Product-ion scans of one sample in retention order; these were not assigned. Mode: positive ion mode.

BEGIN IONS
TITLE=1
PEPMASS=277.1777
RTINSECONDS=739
275.2401 50
275.1959 100
275.1704 32
239.9399 46
235.1875 37
209.0389 42
208.0185 39
201.1880 44
183.8285 47
166.1290 48
129.1069 61
120.9045 43
END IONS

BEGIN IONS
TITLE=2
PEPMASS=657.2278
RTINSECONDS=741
655.5606 100
616.4969 17
615.4907 55
614.5074 11
613.4890 66
612.4857 19
587.4807 15
586.4916 16
577.6104 20
576.5972 45
542.4224 15
541.4119 14
539.4221 11
534.5330 21
513.4319 11
479.4387 12
461.4717 21
435.4912 12
397.7151 10
313.3617 10
227.0622 10
203.1969 10
END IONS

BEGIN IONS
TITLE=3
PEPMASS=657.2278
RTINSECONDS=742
655.5605 100
654.8430 9
616.4977 9
615.4946 32
614.4937 13
613.4924 25
586.4925 7
585.4827 9
578.6052 5
577.6093 8
576.6068 9
539.4089 6
536.5464 6
534.5339 7
527.3868 6
514.3729 5
462.4783 10
461.4637 11
360.4387 5
345.3714 6
329.2228 5
207.2030 11
END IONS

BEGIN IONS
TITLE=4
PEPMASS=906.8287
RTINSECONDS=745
903.6701 14
903.5830 12
857.4785 12
770.8438 37
702.8616 24
635.8950 14
634.8766 49
629.2375 14
628.2318 24
627.2307 45
626.2346 22
608.9027 12
580.1893 13
567.2115 16
498.8991 20
430.9150 22
362.9305 42
297.0162 12
294.9398 24
226.9500 100
158.9648 28
131.0524 13
END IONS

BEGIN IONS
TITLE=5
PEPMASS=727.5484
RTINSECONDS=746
727.5405 5
688.4311 8
687.4344 13
686.4371 54
685.4323 100
685.0503 4
683.5765 3
681.1592 3
662.4234 3
569.0586 3
524.8148 4
494.5539 3
402.2686 6
370.2775 3
328.1598 3
289.1337 5
288.1607 3
248.1355 7
192.1184 3
169.1104 4
158.9647 5
155.1026 4
END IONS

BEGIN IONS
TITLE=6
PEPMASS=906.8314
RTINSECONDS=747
903.6868 11
770.8410 36
708.9072 12
702.8615 26
634.8765 53
629.2310 15
628.2312 15
627.2411 33
566.8915 16
498.9135 12
494.5994 12
449.1967 12
430.9090 28
425.2010 12
375.1848 12
362.9283 33
353.0943 12
294.9384 29
250.1640 10
227.9581 16
226.9512 100
158.9676 23
END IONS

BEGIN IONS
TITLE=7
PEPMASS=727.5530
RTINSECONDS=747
723.4912 3
705.0425 3
691.4631 3
687.4343 10
686.5679 3
686.4377 46
685.4362 100
684.7542 3
681.5455 4
556.8508 4
445.2759 3
423.7945 3
420.2822 4
382.9621 3
362.9206 3
331.1885 3
320.8696 4
284.0952 3
247.1323 4
226.9509 5
193.0882 3
146.1282 4
END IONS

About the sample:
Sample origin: Cyanobacteria
Instrument: maXis
Preparation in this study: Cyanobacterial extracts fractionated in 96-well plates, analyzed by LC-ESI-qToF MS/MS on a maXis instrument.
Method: LC-ESI-qToF MS/MS, maXis
Project: Cyanobacteria
Accession: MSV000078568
